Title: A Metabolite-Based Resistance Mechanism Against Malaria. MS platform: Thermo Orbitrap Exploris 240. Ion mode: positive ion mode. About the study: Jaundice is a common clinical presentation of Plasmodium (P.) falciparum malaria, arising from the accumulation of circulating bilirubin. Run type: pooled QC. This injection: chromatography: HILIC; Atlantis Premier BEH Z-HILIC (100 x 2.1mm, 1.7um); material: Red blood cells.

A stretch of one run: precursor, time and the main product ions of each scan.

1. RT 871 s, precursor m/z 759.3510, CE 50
strong (>30%): 493.979

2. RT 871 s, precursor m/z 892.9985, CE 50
strong (>30%): 879.117 767.447 553.312 469.988

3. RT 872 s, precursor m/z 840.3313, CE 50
strong (>30%): 568.800 415.431

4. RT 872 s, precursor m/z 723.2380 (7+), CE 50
strong (>30%): 664.351 662.828 535.474 345.888

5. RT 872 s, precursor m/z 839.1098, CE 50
strong (>30%): 585.622 120.081 110.071 88.106

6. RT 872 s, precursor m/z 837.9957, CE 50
strong (>30%): 535.772 315.954 248.910 210.173 110.071 102.088 91.076

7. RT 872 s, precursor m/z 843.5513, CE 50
strong (>30%): 799.470

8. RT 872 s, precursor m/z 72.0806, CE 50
strong (>30%): 72.081
weak (<5%): 55.054

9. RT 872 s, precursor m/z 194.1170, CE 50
strong (>30%): 194.117 135.044 58.065
medium (5-30%): 107.049

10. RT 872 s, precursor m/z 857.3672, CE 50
strong (>30%): 826.083

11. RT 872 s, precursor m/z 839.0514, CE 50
strong (>30%): 425.540 167.350 120.081 110.071 107.222 101.286 94.401

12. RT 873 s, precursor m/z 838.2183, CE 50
strong (>30%): 770.563 110.072 88.856

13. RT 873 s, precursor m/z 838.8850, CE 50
strong (>30%): 505.981 160.008 120.081 110.071

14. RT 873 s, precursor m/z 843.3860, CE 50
strong (>30%): 843.395 821.453 767.440 654.362 453.249

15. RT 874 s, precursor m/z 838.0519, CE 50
strong (>30%): 455.465 227.671 110.072

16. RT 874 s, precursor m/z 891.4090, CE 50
strong (>30%): 864.471 825.459 820.477 768.421 767.446 750.429 725.392 681.405 654.365 637.336 578.330 524.248 441.194 400.164

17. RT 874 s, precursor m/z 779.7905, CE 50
strong (>30%): 735.989 709.655 648.701 646.361 636.301 602.884 549.270 541.339 540.048 495.380 494.337 479.070 472.691 467.056 465.770 426.526 424.973

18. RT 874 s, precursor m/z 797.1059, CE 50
strong (>30%): 790.409 772.426 767.446 749.450 654.356 637.330 467.190
medium (5-30%): 708.340 655.363 554.292 553.303 495.263

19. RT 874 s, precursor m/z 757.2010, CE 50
strong (>30%): 723.424 424.367

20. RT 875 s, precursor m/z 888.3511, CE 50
strong (>30%): 604.635 110.071
medium (5-30%): 565.773 370.417 199.236 178.933

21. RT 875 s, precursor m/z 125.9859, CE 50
strong (>30%): 116.480 108.045 84.959 65.184 43.340

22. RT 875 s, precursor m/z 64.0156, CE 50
strong (>30%): 60.161 54.790 43.782

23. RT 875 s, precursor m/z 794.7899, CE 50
strong (>30%): 328.639 292.313 228.428 111.586 110.071 99.010 97.447

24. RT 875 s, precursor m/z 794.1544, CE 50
strong (>30%): 273.495 250.181 228.421 131.716 94.440 85.443

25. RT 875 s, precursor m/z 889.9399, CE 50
strong (>30%): 767.447 654.361 467.185

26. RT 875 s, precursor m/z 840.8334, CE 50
strong (>30%): 838.896 820.484 780.894 772.425 767.445 749.446 732.413 708.336 696.380 655.360 654.358 637.338 636.847 553.311 538.222 524.255 467.183 400.159

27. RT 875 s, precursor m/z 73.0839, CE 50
strong (>30%): 73.084
medium (5-30%): 68.440 45.274

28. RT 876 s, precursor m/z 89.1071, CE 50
strong (>30%): 72.081
weak (<5%): 89.107

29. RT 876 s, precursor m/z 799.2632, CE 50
strong (>30%): 767.436 654.361 637.325 479.115

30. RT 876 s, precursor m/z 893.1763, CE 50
strong (>30%): 786.460 767.451 756.763 654.355

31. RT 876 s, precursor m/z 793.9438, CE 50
strong (>30%): 683.785 212.018 154.915 84.081

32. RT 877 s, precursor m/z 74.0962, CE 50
strong (>30%): 74.096
medium (5-30%): 46.065

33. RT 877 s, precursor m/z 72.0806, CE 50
strong (>30%): 72.081
weak (<5%): 55.054

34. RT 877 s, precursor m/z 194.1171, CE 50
strong (>30%): 194.117 135.044 58.065
medium (5-30%): 107.049

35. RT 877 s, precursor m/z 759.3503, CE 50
strong (>30%): 700.715 567.070 453.617 450.385

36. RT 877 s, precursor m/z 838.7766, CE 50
strong (>30%): 110.071 96.938

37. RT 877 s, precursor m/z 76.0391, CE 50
strong (>30%): 43.563

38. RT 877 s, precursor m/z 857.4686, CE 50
strong (>30%): 736.371

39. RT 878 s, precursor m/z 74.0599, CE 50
strong (>30%): 46.065
medium (5-30%): 74.060

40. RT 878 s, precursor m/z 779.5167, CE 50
strong (>30%): 659.211 639.927

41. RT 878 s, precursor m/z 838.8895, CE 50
strong (>30%): 374.207 316.182 173.150 145.141 120.081 110.072

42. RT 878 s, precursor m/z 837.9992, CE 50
strong (>30%): 145.812 134.959 119.024 108.573

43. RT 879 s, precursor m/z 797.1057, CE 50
strong (>30%): 772.936 768.440 767.441 749.435 655.353 654.360 636.843 553.311 538.223 467.184
medium (5-30%): 772.425 656.377 637.341 524.249 491.270 466.276 428.248 407.205

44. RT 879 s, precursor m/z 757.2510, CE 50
strong (>30%): 4743.074 1089.046 767.447 756.356

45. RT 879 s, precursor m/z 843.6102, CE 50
strong (>30%): 829.316 819.099 767.436 529.335 417.216

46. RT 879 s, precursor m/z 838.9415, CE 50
strong (>30%): 110.071
medium (5-30%): 793.766 184.899 120.081

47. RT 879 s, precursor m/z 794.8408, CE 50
strong (>30%): 703.638 571.795 508.795 495.444 450.057 434.344 407.867 346.793 257.223 250.750 244.889 210.798 172.900 164.069 143.070 110.082 94.109 94.088

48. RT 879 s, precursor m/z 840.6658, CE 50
strong (>30%): 767.445 707.570 654.358
medium (5-30%): 441.189 418.725

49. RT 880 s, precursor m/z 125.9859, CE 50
strong (>30%): 108.044 84.960
medium (5-30%): 93.865

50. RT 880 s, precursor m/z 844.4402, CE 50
strong (>30%): 689.217 644.118 585.264 402.586

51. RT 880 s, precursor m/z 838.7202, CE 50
strong (>30%): 639.509 571.448 129.102 110.071 106.020 100.928

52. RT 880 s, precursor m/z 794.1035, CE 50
strong (>30%): 530.741 119.109 117.863 111.099 110.071

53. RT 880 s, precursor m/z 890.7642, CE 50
strong (>30%): 866.511 820.484 772.422 768.445 767.441 655.360 654.357 637.337 553.312
medium (5-30%): 813.413 791.405 749.448 726.386 546.258 528.240 524.251 467.190 412.221

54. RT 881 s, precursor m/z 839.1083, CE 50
strong (>30%): 442.353 420.044 129.102 120.080 110.071
medium (5-30%): 514.459 187.926

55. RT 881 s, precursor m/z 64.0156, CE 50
strong (>30%): 56.755 53.162 47.363 47.050 46.386 44.831

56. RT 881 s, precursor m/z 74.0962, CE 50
strong (>30%): 74.096
medium (5-30%): 46.065

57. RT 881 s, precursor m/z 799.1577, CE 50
strong (>30%): 743.859

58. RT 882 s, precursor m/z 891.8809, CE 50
strong (>30%): 1077.325 1047.933 929.576 891.268

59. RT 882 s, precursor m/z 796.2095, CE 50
strong (>30%): 449.105

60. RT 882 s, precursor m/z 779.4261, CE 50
strong (>30%): 678.435
